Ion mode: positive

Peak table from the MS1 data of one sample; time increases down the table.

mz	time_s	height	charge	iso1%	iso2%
128.947	13	4.6e1	-	-	-
128.952	13	4.3e1	-	-	-
143.955	17	3.0e1	-	-	-
145.928	21	2.8e1	-	-	-
186.955	23	2.7e1	-	-	-
145.929	25	2.9e1	-	-	-
143.953	28	2.4e1	-	-	-
130.963	31	4.5e1	-	-	-
117.933	32	2.5e1	-	-	-
145.930	36	2.6e1	-	-	-
130.966	39	3.2e1	-	-	-
186.958	39	2.8e1	-	-	-
146.165	41	6.7e1	-	-	-
146.161	41	7.1e1	-	-	-
116.984	42	4.2e1	-	-	-
868.826	42	3.6e1	-	-	-
614.862	43	7.3e1	-	-	-
612.871	43	7.2e1	-	-	-
498.894	43	7.1e1	-	-	-
411.918	43	6.8e1	-	-	-
556.846	43	6.8e1	-	-	-
610.878	43	6.4e1	-	-	-
675.798	43	6.3e1	-	-	-
481.846	43	6.0e1	-	-	-
100.023	43	5.6e1	-	-	-
757.812	43	4.3e1	-	-	-
454.882	43	3.9e1	-	-	-
727.837	43	3.3e1	-	-	-
132.996	43	3.2e1	-	-	-
110.677	43	3.1e1	-	-	-
123.038	43	2.8e1	-	-	-
328.886	43	2.5e1	-	-	-
354.932	43	1.9e1	-	-	-
445.827	43	7.6e1	-	-	-
528.873	43	6.7e1	-	-	-
327.891	43	5.8e1	-	-	-
450.899	43	5.5e1	-	-	-
110.314	43	4.7e1	-	-	-
900.770	43	4.6e1	-	-	-
616.842	43	4.1e1	-	-	-
472.820	43	3.7e1	-	-	-
115.986	43	3.5e1	-	-	-
841.808	43	3.3e1	-	-	-
635.801	43	3.0e1	-	-	-
110.541	43	2.3e1	-	-	-
110.258	43	2.3e1	-	-	-
929.757	43	2.0e1	-	-	-
145.936	43	1.9e1	-	-	-
475.777	44	6.5e1	-	-	-
786.794	44	6.3e1	-	-	-
443.866	44	5.6e1	-	-	-
497.896	44	4.8e1	-	-	-
222.903	44	3.4e1	-	-	-
367.867	44	3.3e1	-	-	-
568.832	44	2.9e1	-	-	-
152.036	44	2.7e1	-	-	-
536.885	44	2.0e1	-	-	-
903.736	44	1.7e1	-	-	-
129.022	44	4.3e1	-	-	-
117.944	44	3.6e1	-	-	-
153.032	44	2.3e1	-	-	-
276.867	47	6.3e1	-	-	-
134.042	51	6.6e1	-	-	-
348.770	51	6.3e1	-	-	-
203.048	52	6.4e1	-	-	-
112.048	55	5.8e1	-	-	-
163.057	56	7.6e1	-	-	-
152.053	56	5.8e1	-	-	-
448.160	56	5.8e1	-	-	-
133.056	56	4.2e1	-	-	-
613.143	56	8.4e1	-	-	-
462.180	56	7.3e1	-	-	-
738.131	56	7.3e1	-	-	-
381.638	56	6.7e1	-	-	-
673.161	57	7.0e1	-	-	-
381.539	57	5.7e1	-	-	-
739.155	57	4.8e1	-	-	-
184.073	57	2.8e1	-	-	-
1201.230	57	6.6e1	-	-	-
776.092	57	4.5e1	-	-	-
517.989	58	3.1e1	-	-	-
244.988	58	7.2e1	-	-	-
1239.168	58	6.6e1	-	-	-
169.012	58	6.2e1	-	-	-
175.115	58	3.3e1	-	-	-
227.012	59	6.2e1	-	-	-
603.013	59	2.8e1	-	-	-
843.129	59	3.5e1	-	-	-
222.937	59	3.3e1	-	-	-
660.989	59	2.4e1	-	-	-
1003.114	59	2.2e1	-	-	-
553.044	60	5.9e1	-	-	-
565.039	60	5.0e1	-	-	-
897.054	60	4.6e1	-	-	-
518.997	60	3.9e1	-	-	-
455.003	60	4.2e1	-	-	-
210.932	60	3.5e1	-	-	-
123.044	60	3.0e1	-	-	-
537.073	60	2.6e1	-	-	-
679.042	61	2.3e1	-	-	-
499.102	61	4.1e1	-	-	-
899.040	61	1.8e1	-	-	-
531.052	62	2.8e1	-	-	-
457.003	62	2.9e1	-	-	-
463.055	62	2.8e1	-	-	-
874.052	62	2.3e1	-	-	-
325.110	62	1.7e1	-	-	-
476.158	63	4.6e1	-	-	-
739.135	63	3.0e1	-	-	-
382.861	63	1.9e1	-	-	-
279.034	63	1.9e1	-	-	-
738.133	63	3.4e1	-	-	-
837.114	63	3.1e1	-	-	-
843.136	63	2.2e1	-	-	-
219.018	64	2.7e1	-	-	-
396.033	64	3.6e1	-	-	-
210.935	66	2.7e1	-	-	-
157.010	66	2.3e1	-	-	-
348.064	66	2.0e1	-	-	-
463.041	67	1.9e1	-	-	-
205.945	67	2.0e1	-	-	-
305.121	67	1.9e1	-	-	-
175.118	67	1.7e1	-	-	-
247.037	68	3.9e1	-	-	-
265.011	68	2.2e1	-	-	-
268.940	69	3.5e1	-	-	-
557.104	69	2.2e1	-	-	-
230.986	69	6.9e1	-	-	-
489.172	70	1.7e1	-	-	-
335.968	70	3.9e1	-	-	-
139.002	71	4.3e1	-	-	-
165.052	71	3.0e1	-	-	-
495.010	71	2.3e1	-	-	-
111.004	71	1.7e1	-	-	-
130.047	71	6.4e1	-	-	-
589.063	71	3.6e1	-	-	-
490.167	71	2.7e1	-	-	-
127.036	72	2.6e1	-	-	-
134.043	72	2.6e1	-	-	-
437.976	72	2.0e1	-	-	-
588.045	73	1.9e1	-	-	-
325.039	74	6.6e1	-	-	-
362.993	74	6.2e1	-	-	-
147.073	74	4.8e1	-	-	-
102.057	74	1.7e1	-	-	-
129.016	75	4.9e1	-	-	-
396.027	75	3.1e1	-	-	-
123.046	76	3.0e1	-	-	-
495.011	77	2.0e1	-	-	-
174.073	78	3.3e1	-	-	-
119.090	79	1.7e1	-	-	-
152.054	79	8.4e1	-	-	-
588.037	79	1.7e1	-	-	-
136.060	80	8.0e1	-	-	-
219.095	80	6.8e1	-	-	-
386.025	80	6.4e1	-	-	-
112.048	80	4.2e1	-	-	-
124.035	81	7.0e1	-	-	-
185.003	81	4.3e1	-	-	-
165.053	81	4.6e1	-	-	-
383.067	82	4.5e1	-	-	-
145.013	85	2.0e1	-	-	-
269.965	85	3.4e1	-	-	-
246.981	85	3.1e1	-	-	-
104.051	86	5.5e1	-	-	-
401.947	86	3.9e1	-	-	-
419.959	86	7.1e1	1	41	-
175.021	86	5.5e1	-	-	-
269.971	86	2.8e1	-	-	-
436.975	86	2.1e1	-	-	-
152.056	86	2.0e1	-	-	-
102.051	87	1.7e1	-	-	-
148.058	88	5.0e1	-	-	-
147.029	88	2.3e1	-	-	-
544.072	89	2.5e1	-	-	-
111.004	89	4.5e1	-	-	-
454.970	90	1.7e1	-	-	-
123.007	90	1.7e1	-	-	-
113.023	91	6.6e1	-	-	-
450.972	91	5.2e1	-	-	-
125.021	91	4.7e1	-	-	-
229.149	91	1.7e1	-	-	-
227.013	91	5.5e1	-	-	-
143.031	91	5.1e1	-	-	-
222.056	91	5.0e1	-	-	-
141.014	91	4.8e1	-	-	-
247.130	92	4.1e1	-	-	-
544.061	92	2.8e1	-	-	-
189.119	93	3.3e1	-	-	-
157.009	93	6.6e1	-	-	-
409.011	93	4.9e1	-	-	-
442.965	93	4.5e1	-	-	-
287.969	93	3.2e1	-	-	-
682.907	93	2.3e1	-	-	-
147.026	94	5.2e1	-	-	-
589.062	94	4.1e1	-	-	-
263.948	94	2.3e1	-	-	-
365.098	94	2.2e1	-	-	-
140.005	94	2.2e1	-	-	-
452.979	94	2.1e1	-	-	-
